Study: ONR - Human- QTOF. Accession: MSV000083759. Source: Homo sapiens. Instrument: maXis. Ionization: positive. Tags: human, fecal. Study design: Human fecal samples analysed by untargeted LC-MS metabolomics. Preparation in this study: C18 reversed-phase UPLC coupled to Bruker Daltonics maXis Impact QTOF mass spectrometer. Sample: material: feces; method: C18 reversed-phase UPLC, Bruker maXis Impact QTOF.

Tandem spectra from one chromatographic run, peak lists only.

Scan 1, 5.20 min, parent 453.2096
strong (>30%): 451.2665 453.2099
medium (5-30%): 126.0898 251.1251 309.1666 335.1819 337.0606 433.2547 450.2544
weak (<5%): 83.0846 150.0897 168.1023 180.1007 209.0771 235.0913 291.1557 311.0793 393.2261

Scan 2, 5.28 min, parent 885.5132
strong (>30%): 885.5136
medium (5-30%): 343.1655 468.2492 469.2540 593.3334 594.3374 760.4296 761.4325 883.4990
weak (<5%): 180.1006 303.1703 344.1694 395.2882 423.2366 425.2455 427.2312 456.2513 461.2513 466.2336 467.2409 470.2599 483.2565 553.2938 579.3230 581.3330 582.3365 591.3178 592.3237 595.3436 633.3341 634.3333 635.3440 758.4177 759.4168 762.4301 882.4796

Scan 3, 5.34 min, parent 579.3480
strong (>30%): 577.3350 579.3493
medium (5-30%): 463.2684 521.3107 576.3235
weak (<5%): 180.1013 421.2570 437.2451 461.2526 465.2836 519.2964 523.3217 561.3392 563.3546

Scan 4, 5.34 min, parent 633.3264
strong (>30%): 315.1676 633.3271
medium (5-30%): 297.1584 303.1725 316.1713 327.1304 341.1479 494.2646 631.3347
weak (<5%): 180.1011 331.1577 512.2845 630.3385

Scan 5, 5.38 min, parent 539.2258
strong (>30%): 539.2260
medium (5-30%): 479.2044 537.3390
weak (<5%): 95.0487 433.1656 435.2153 451.1808 461.1938 480.2076 481.2122 495.1722 497.2140 513.1809 521.2151 522.2208 536.3231

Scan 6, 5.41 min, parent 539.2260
strong (>30%): 537.3375 539.2261
medium (5-30%): 479.2037 480.2070 536.3231
weak (<5%): 107.0839 123.0793 125.0937 137.0956 143.1034 153.0890 163.1089 165.0908 180.1005 239.1253 301.1519 309.1699 435.2178 461.1914 471.1914 519.2933 521.2186

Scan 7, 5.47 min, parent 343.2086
strong (>30%): 343.2089
medium (5-30%): 79.0540 81.0699 91.0554 99.0795 105.0699 109.0651 119.0845 125.0602 135.1151 145.1009 156.0939 157.1004 165.0903 173.1313 179.1041 199.1100 297.1675
weak (<5%): 67.0566 93.0716 95.0858 97.1008 99.0417 111.0447 123.0821 133.0990 137.0954 146.0952 151.0341 161.0959 180.0986 193.0946 193.1189 211.1038 231.0497 325.1597

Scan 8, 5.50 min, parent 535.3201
strong (>30%): 533.3087 535.3218
medium (5-30%): 137.0585 177.0536 180.1003 309.1682 335.1828 379.2057 417.2273 419.2043 475.2653 517.3114 532.2983 533.3773
weak (<5%): 107.0841 125.0945 145.0282 153.0896 163.1099 165.0898 191.1017 195.0643 249.1455 291.1626 319.1478 321.1653 333.1682 393.1873 393.2196 419.2483 421.2239 477.2466 477.2798 515.3000 519.3150 532.3661

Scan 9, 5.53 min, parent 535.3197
strong (>30%): 533.2747 533.3079 535.3228
medium (5-30%): 125.0940 180.1011 379.2095 419.2036 532.2956 532.3572 533.3768
weak (<5%): 126.0901 163.0724 165.0891 177.0535 193.1206 249.1442 293.1350 309.1657 319.1485 333.2015 335.1815 349.1976 351.2121 377.1939 393.2237 417.2263 419.2431 421.2129 475.2551 477.2477 477.2786 515.2958 517.3115 518.3171 519.3391

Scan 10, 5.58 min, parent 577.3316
strong (>30%): 575.3183 577.3339
medium (5-30%): 437.2557 461.2499 463.2693 521.3070 559.3181 561.3416 574.2984
weak (<5%): 125.0938 126.0920 139.0759 143.1046 153.0901 165.0880 180.1015 245.1372 283.0588 303.1631 309.1702 321.1697 335.1812 337.1717 361.1969 363.2125 377.1938 379.2155 393.2266 419.2411 421.2199 433.2226 435.2340 462.2570 517.2805 519.2901 557.3168

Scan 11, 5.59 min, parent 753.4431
strong (>30%): 303.1686 318.1699 336.1799 440.2561
medium (5-30%): 126.0914 166.0836 180.0997 301.1522 304.1734 315.1721 316.1765 319.1731 320.1752 334.1681 337.1838 379.2037 441.2581 443.2538 444.2647 459.2540 461.2610 470.2613 485.2691 593.3318 595.3506 608.3331 609.3433 610.3511 733.4232 735.4373 736.4384 750.4116 751.4224
weak (<5%): 407.2372 458.2643 611.3531

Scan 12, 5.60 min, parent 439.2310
strong (>30%): 436.2749 437.2519 439.2315
medium (5-30%): 109.0997 121.0979 126.0904 141.0655 157.0974 165.0877 180.1000 249.1457 291.1532 419.2382
weak (<5%): 93.0691 105.0677 119.0856 125.0932 130.0813 131.0838 137.0575 142.0682 147.1147 149.0969 159.1142 175.1468 193.0841 233.1185 241.1928 245.1220 251.1202 277.1420 312.1441 315.1700 317.1800 420.2513 421.2548

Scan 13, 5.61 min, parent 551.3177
strong (>30%): 549.3030 549.3403 551.3188
medium (5-30%): 125.0943 143.1049 165.0896 180.1017 191.1024 209.1141 223.1337 225.1069 249.1423 251.1243 290.2085 291.1585 299.1737 300.1811 301.1883 307.1501 309.1678 335.1818 336.1854 393.2251 409.2242 424.2571 425.2656 433.2201 435.2348 491.2630 531.2866 533.3109 548.3589
weak (<5%): 123.0399 292.2269 293.1685 393.1916

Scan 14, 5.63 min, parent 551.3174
strong (>30%): 300.1817 335.1822 549.3061 549.3403 551.3174
medium (5-30%): 125.0957 139.0747 163.0719 163.1127 168.1017 180.1040 191.1025 193.1201 207.0984 223.1312 225.1090 249.1435 251.1234 257.1637 285.1631 291.1557 299.1751 301.1886 336.1851 377.1921 393.2243 407.2106 424.2590 425.2667 433.2202 435.2318 491.2594 533.3066 548.2946 548.3618
weak (<5%): 325.1618

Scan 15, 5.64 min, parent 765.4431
strong (>30%): 303.1696 332.1852 350.1960 475.2796
medium (5-30%): 304.1737 333.1884 351.1992 457.2682 458.2741 476.2842 622.3493 749.4502
weak (<5%): 290.1757

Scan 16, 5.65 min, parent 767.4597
strong (>30%): 303.1697 332.1852 350.1962
medium (5-30%): 304.1734 333.1891 351.1996 457.2699 458.2737 475.2805 476.2847 622.3480 749.4501
weak (<5%): 126.0905

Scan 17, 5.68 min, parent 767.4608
strong (>30%): 303.1699 332.1855 350.1961
medium (5-30%): 301.1544 304.1733 333.1888 351.1998 457.2700 475.2803 622.3500 749.4485
weak (<5%): 458.2735 624.3640

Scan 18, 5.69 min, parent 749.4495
strong (>30%): 303.1700 332.1855
medium (5-30%): 301.1556 304.1722 333.1887 624.3683 749.4504
weak (<5%): 180.1001 622.3504 747.4098

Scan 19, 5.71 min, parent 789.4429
strong (>30%): 435.2621 497.2621 617.3323 771.4318 789.4399
medium (5-30%): 180.0998 303.1716 310.1819 315.1653 325.1494 354.1671 405.2197 436.2596 469.2654 470.2714 479.2517 492.2474 495.2523 498.2673 499.2666 618.3351 769.4172 772.4354 786.4045 786.4449 787.4273
weak (<5%): 332.1825 480.2526 481.2653 493.2578 646.3496 727.4460

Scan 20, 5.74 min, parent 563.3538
strong (>30%): 561.3399 563.3539
weak (<5%): 123.0391 136.1110 149.0958 177.0540 180.0995 249.1452 251.1241 259.1778 293.1348 335.1821 421.2561 445.2553 447.2762 505.3088 543.3266 560.3301

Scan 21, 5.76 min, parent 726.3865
strong (>30%): 541.2811 599.2853 601.3026 726.3841
medium (5-30%): 126.0933 150.0898 151.0742 177.0514 180.1009 207.1364 225.1093 275.1735 291.1094 303.1706 309.1280 343.1640 344.1696 416.1961 417.2009 458.1996 469.2535 476.2167 542.2851 565.2781 583.2942 584.2963 600.2964 602.3055 666.3682 667.3738 690.3702 708.3792 709.3768 723.3951 724.3987 724.4307

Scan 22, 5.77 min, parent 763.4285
strong (>30%): 303.1696 513.2607 620.3318 621.3367 638.3445 639.3485 763.4258
medium (5-30%): 301.1532 304.1724 332.1851 348.1801 350.1943 457.2696 495.2515 496.2546 514.2675 602.3228 622.3434 624.3712 636.3350 640.3491 745.4171 746.4150 749.4512 761.4239
weak (<5%): 453.2387 475.2791 747.4304 750.4525 760.4282

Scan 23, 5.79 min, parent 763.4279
strong (>30%): 303.1700 332.1841 495.2512 513.2615 620.3348 621.3353 638.3450 639.3478 761.4296 763.4235
medium (5-30%): 168.1025 180.1017 301.1548 304.1732 318.1701 333.1890 346.1669 348.1795 349.1845 350.1941 457.2704 477.2330 496.2493 514.2718 602.3201 608.3322 622.3539 624.3687 636.3294 640.3491 745.4191 746.4205 747.4178 749.4501 760.3986 761.3719

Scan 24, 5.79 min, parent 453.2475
strong (>30%): 451.2672 453.2477
medium (5-30%): 107.0838 109.0985 126.0886 133.0997 145.1005 153.0892 155.1069 163.1118 171.1015 209.1143 211.0952 249.1429 265.1412 267.1216 351.2165 381.3149 407.2120 433.2536 450.2575
weak (<5%): 81.0682 93.0697 125.0596 127.0734 135.1168 143.0842 161.1288 175.1120 189.1221 201.1633 225.1094 227.1281 245.1401 335.1821 435.2400

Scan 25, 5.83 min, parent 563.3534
strong (>30%): 561.3388 563.3558
medium (5-30%): 180.1006 227.1260 421.2360 447.2702
weak (<5%): 125.0931 136.1111 165.0908 171.0982 177.0549 189.1111 213.1123 245.1382 249.1079 251.1228 271.1415 301.1499 363.2173 373.1826 397.2246 415.2301 420.2266 445.2586 448.2761 503.2932 505.3156 543.3357 545.3099 545.3420 560.3267

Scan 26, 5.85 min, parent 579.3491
strong (>30%): 577.3377 579.3502
medium (5-30%): 363.2151 437.2509 461.2497 463.2671 505.3345 519.2966 521.3082 576.3235
weak (<5%): 193.1183 227.1260 361.1963 377.1937 395.1663 419.2400 464.2690 522.3099 559.3281

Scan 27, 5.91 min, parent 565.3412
strong (>30%): 563.3548
medium (5-30%): 180.1001 251.1249 273.1577 291.1692 447.2737 562.3420
weak (<5%): 122.0955 261.1579 421.2546

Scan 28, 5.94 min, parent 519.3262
strong (>30%): 517.2798 517.3079 519.3268
medium (5-30%): 165.0910 403.2136 461.2531 501.3196 516.3047
weak (<5%): 111.0770 119.0829 125.0957 133.0989 145.1003 147.1153 149.0918 153.0904 159.1151 163.0721 163.1089 177.0877 179.1053 180.1022 207.0996 221.1136 249.1451 251.1275 279.1547 319.1504 333.1658 335.1790 363.2166 404.2128 445.2219 463.2658 501.2794 503.3351

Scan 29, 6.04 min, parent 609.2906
strong (>30%): 609.2905
medium (5-30%): 209.0784 421.1846 423.1988 435.2015 606.3335 606.3629 607.3117 607.3451
weak (<5%): 125.0940 157.0857 163.0730 166.0954 168.1026 171.1009 180.1029 181.0828 193.1220 197.0776 210.0812 211.0927 213.1114 227.1252 251.1275 277.1426 295.1508 309.1651 367.2129 370.1363 422.1875 424.2046 427.2262 455.2253 467.2288 569.2893 593.3315

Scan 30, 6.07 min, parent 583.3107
strong (>30%): 583.3102
medium (5-30%): 395.2038 409.2191 423.1983 581.3332
weak (<5%): 123.0397 123.0794 125.0946 137.0564 149.0951 151.0729 153.0898 155.1051 157.0858 171.0983 180.0989 183.0984 189.1117 197.0771 209.1176 211.0922 213.1114 227.1274 245.1419 249.1082 337.1613 373.2231 379.2081 387.2393 396.2089 397.2183 410.2231 424.2027 437.2155 563.3293 580.3539

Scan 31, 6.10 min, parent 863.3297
strong (>30%): 177.0533
medium (5-30%): 137.0591 145.0267 178.0567
weak (<5%): 351.1597

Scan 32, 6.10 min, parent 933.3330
strong (>30%): 933.3322
medium (5-30%): 177.0523
weak (<5%): 178.0582 227.1243 293.1813 335.1836 411.2685 413.1215 415.2870 443.2910 451.2769 465.2669 469.2334 493.2847 495.2524 501.2542 503.2685 509.2752 519.3320 523.2876 537.2775 537.3289 539.2540 541.2828 543.2242 545.3004 547.2900 563.2322 595.3420 739.2701 740.2706 929.5143 930.4536 930.5215 931.4224 931.4774

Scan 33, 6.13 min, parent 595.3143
strong (>30%): 595.3106
medium (5-30%): 209.0772 407.2046 409.2204 435.2011 470.2647 593.3303
weak (<5%): 123.0788 125.0947 126.0897 133.0994 143.1053 151.0728 171.1024 180.1028 183.1010 193.1189 209.1154 211.0928 227.1285 249.1479 307.1527 345.1795 351.2127 377.1907 379.2113 391.2104 393.2256 408.2072 410.2233 436.2016 471.2690 477.2475 535.2814 592.3206 592.3482

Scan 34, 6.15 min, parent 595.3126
strong (>30%): 593.3294 595.3132
medium (5-30%): 180.1014 209.0771 345.1795 377.1918 407.2072 409.2212 435.2000 470.2645 471.2698 592.3192 592.3550
weak (<5%): 137.0598 153.0875 171.0974 179.1045 189.1086 195.1005 211.0950 223.1309 227.1239 265.1357 285.1312 293.1757 321.1723 335.1802 346.1832 351.1760 351.2107 379.2082 410.2276 435.2328 451.2254 477.2425 535.2866

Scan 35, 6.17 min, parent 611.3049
strong (>30%): 611.3049
medium (5-30%): 211.0937 423.1990 437.2151
weak (<5%): 125.0953 157.0868 171.1022 189.1110 197.0768 213.1109 227.1266 249.1109 401.2180 424.2025 438.2178 608.3422 609.3289

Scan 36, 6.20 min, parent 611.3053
strong (>30%): 611.3049
medium (5-30%): 211.0923 423.1988 424.2035 437.2148 609.3265
weak (<5%): 97.0994 125.0945 133.0996 147.1160 157.0819 171.0994 189.1110 197.0762 213.1133 227.1271 369.1907 401.2182 425.2097 438.2205 441.2115 591.3406 608.3477

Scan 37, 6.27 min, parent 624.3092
strong (>30%): 622.0302
medium (5-30%): 540.0070 621.3638 624.3089
weak (<5%): 437.2166 477.9883 621.3264

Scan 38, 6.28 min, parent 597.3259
strong (>30%): 597.3257
medium (5-30%): 211.0932 227.1268 409.2199 410.2229 437.2144 595.3448
weak (<5%): 97.1000 125.0949 171.1013 183.0992 189.1104 249.1084 345.1796 387.2379 388.2393 411.2244 438.2201 470.2660 472.2456 594.3353

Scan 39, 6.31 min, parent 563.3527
strong (>30%): 561.3392 563.3549
medium (5-30%): 125.0941 227.1264 257.1643 447.2715 505.3129 543.3226 560.3293
weak (<5%): 157.0849 171.1002 189.1093 213.1122 245.1378 258.1677 301.1537 355.2122 363.2133 419.2407 421.2585 503.2996 545.3311

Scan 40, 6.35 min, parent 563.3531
strong (>30%): 561.3391 563.3537
medium (5-30%): 227.1255 271.1424 421.2581 447.2722 505.3107 560.3258
weak (<5%): 97.0998 125.0956 153.0896 157.0857 193.1202 231.1218 257.1629 363.2167 376.2625 379.2152 419.2398 445.2531 503.3008 543.3316 545.3438
